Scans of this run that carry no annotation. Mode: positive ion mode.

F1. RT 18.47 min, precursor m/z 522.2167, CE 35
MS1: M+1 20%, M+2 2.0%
165.0690:16, 182.0155:100, 314.1877:3

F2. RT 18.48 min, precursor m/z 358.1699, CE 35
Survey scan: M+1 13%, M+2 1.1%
115.0367:7, 150.0562:3, 162.9351:2, 208.9405:10, 225.9919:3, 258.8284:35, 276.9071:3, 294.8858:100, 339.7618:8, 340.8297:43

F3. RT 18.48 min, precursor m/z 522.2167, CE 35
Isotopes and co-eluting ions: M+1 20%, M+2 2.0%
165.1260:17, 166.1368:11, 182.0504:100, 183.1040:78, 263.9730:3, 314.2524:2, 345.1954:2, 352.9021:13, 364.1099:4, 390.4624:2, 391.1927:4, 394.0711:14

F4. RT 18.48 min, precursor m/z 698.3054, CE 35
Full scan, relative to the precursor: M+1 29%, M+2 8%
221.1449:11, 335.2026:14, 508.1642:26, 516.8610:100, 545.5905:25, 566.1351:8, 567.3860:21, 606.0481:6, 608.0358:41, 640.3480:11, 662.4280:34, 679.5740:14

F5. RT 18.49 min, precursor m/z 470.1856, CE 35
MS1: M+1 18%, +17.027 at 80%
181.9330:12, 208.8060:12, 243.9294:8, 262.0306:52, 294.8606:42, 335.7872:13, 338.0262:100, 340.8614:28, 380.1526:21, 423.3064:9, 424.2756:47, 425.5197:10, 442.0359:15, 452.2974:13

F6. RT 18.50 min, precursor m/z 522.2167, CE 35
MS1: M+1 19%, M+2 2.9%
165.0116:17, 181.9961:100, 314.1722:3

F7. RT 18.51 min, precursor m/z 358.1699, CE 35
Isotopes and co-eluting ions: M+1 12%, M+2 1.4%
114.9192:7, 150.0043:3, 162.9073:3, 178.8663:2, 208.9132:12, 226.0475:2, 240.9981:2, 258.3118:8, 258.9741:30, 294.1318:12, 294.9095:100, 339.9258:8, 340.7647:44

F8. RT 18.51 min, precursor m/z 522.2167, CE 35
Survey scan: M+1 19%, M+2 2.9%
165.0753:16, 166.0133:5, 182.0452:100, 183.1240:38, 314.0380:4, 352.2949:7, 353.0532:6, 391.0535:2, 393.4515:3, 394.1794:8

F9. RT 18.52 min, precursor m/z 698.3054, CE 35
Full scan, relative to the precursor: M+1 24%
281.1242:39, 286.8835:31, 340.1456:19, 390.8390:50, 474.4623:35, 498.1472:24, 508.8069:100, 517.3010:35, 547.1646:60, 565.1693:33, 569.3034:78, 600.2136:22, 652.0391:16, 663.6752:15

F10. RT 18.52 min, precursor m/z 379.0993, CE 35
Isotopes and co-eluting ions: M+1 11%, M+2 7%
181.0571:18, 234.2709:10, 247.1406:100, 263.0891:15, 264.1969:12, 276.2248:10, 288.1313:14, 305.2160:49, 314.3015:8, 323.0211:17, 332.6974:9, 343.0881:20, 349.0158:19, 360.8805:58

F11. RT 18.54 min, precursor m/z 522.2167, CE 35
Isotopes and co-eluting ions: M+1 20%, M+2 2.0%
165.0723:14, 182.0264:100, 314.1873:3

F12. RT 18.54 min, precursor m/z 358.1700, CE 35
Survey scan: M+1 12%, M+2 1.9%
114.9906:8, 150.0781:3, 178.8795:3, 208.8146:13, 225.9585:4, 240.9122:3, 257.8397:3, 258.7461:36, 294.2423:15, 295.0661:100, 339.6540:5, 340.7094:46

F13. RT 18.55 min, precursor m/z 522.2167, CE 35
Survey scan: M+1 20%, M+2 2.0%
165.0098:13, 165.9594:6, 182.0162:100, 183.0752:32, 313.9989:4, 375.9180:2, 394.1372:6

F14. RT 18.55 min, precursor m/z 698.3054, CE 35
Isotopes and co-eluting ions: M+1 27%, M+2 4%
382.3042:71, 466.3446:98, 478.9659:100, 536.0594:34, 565.8958:26, 583.8181:60, 622.0380:36, 652.3253:87

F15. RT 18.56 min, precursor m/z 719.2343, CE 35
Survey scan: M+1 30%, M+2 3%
365.1357:37, 379.0984:91, 395.1226:47, 451.1879:20, 539.0484:64, 540.1854:45, 568.8265:30, 586.7814:52, 673.3518:100

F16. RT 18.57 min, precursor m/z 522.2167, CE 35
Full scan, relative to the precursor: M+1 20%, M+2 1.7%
164.9941:16, 182.0801:100, 314.1873:4

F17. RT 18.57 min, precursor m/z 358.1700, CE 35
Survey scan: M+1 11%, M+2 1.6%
114.9775:7, 178.9487:3, 208.8862:13, 226.1138:2, 240.8820:2, 258.0374:5, 258.8014:33, 276.9339:3, 294.8730:100, 340.0749:10, 340.7897:39

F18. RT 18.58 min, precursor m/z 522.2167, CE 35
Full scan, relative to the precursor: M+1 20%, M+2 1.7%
165.0618:15, 165.9756:3, 182.0060:100, 183.0431:29, 352.3723:7, 391.0587:3, 394.0068:8

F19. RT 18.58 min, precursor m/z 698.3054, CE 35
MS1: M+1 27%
327.1973:61, 476.3129:78, 490.2579:46, 563.2365:100

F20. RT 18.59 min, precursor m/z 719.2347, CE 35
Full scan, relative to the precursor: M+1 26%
370.1516:100, 379.1353:26, 395.3289:95, 539.3190:40, 610.9249:38, 633.7111:90, 645.1016:59

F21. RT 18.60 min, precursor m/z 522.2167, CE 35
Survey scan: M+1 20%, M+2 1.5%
165.0820:16, 182.0296:100, 314.0496:3

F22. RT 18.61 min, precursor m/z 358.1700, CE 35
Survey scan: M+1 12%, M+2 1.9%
115.0088:10, 150.0930:3, 162.9625:2, 208.8008:17, 226.0679:3, 241.0731:3, 258.0178:9, 258.8932:41, 276.7693:2, 295.1370:100, 339.7831:8, 340.7405:68

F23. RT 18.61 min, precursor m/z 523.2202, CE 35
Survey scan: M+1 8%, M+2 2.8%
164.9897:15, 166.0539:11, 182.0167:100, 183.0823:57, 286.3286:3, 315.0396:3, 345.1003:2, 352.4053:6, 353.3077:2, 364.1556:3, 390.9419:6, 394.0583:11

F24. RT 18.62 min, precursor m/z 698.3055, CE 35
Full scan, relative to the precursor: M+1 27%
286.3422:22, 295.0537:19, 361.6501:100, 480.1873:35, 563.1592:22, 564.1722:87, 569.6392:41, 573.4651:80, 608.4285:38, 652.3437:37, 680.1005:45

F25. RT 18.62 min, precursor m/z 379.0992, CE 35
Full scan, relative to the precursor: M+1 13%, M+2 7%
111.8760:13, 129.1486:14, 181.0750:10, 221.0429:8, 247.0438:100, 250.0890:7, 288.9529:12, 297.0027:9, 305.2720:25, 317.2555:8, 333.4103:18, 334.2161:12, 348.3130:8, 361.2173:69

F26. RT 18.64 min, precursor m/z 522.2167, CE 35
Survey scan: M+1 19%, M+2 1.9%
165.0877:15, 182.0179:100, 314.1169:3

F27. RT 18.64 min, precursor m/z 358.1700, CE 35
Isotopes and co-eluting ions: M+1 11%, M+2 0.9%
114.9246:7, 150.0002:3, 178.8174:3, 208.8493:13, 226.0800:2, 241.0822:3, 258.2381:5, 258.8805:27, 294.9383:100, 340.0782:10, 340.7672:39

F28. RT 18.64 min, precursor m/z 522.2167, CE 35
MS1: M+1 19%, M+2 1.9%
164.9780:11, 166.0876:10, 182.0302:100, 183.1258:62, 225.1616:3, 344.9610:5, 351.7102:3, 352.6899:10, 363.4174:2, 390.9977:3, 393.9197:18, 442.1799:4

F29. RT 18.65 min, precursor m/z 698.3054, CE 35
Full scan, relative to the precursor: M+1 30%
294.7921:61, 429.0113:21, 436.8158:21, 520.2904:52, 535.7373:20, 549.3964:88, 564.1795:100, 569.1395:30, 580.0039:23, 607.1380:73, 634.3741:74, 652.0814:35, 667.4833:38, 680.5038:99

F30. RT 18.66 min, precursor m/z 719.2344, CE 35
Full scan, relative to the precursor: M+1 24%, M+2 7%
347.0425:18, 379.1400:24, 395.1307:32, 495.1096:30, 585.2402:100, 587.5150:31, 599.2344:24, 631.2480:30

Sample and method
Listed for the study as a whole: Petroselinum crispum, blank sample
Mass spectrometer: LTQ-FT (Thermo Fisher Scientific)
Run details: organism: Petroselinum crispum; tissue: root; cultivar: Paramount; treatment: cultivation shelf grown
Data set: LC-MS analysis of parsley
Accession: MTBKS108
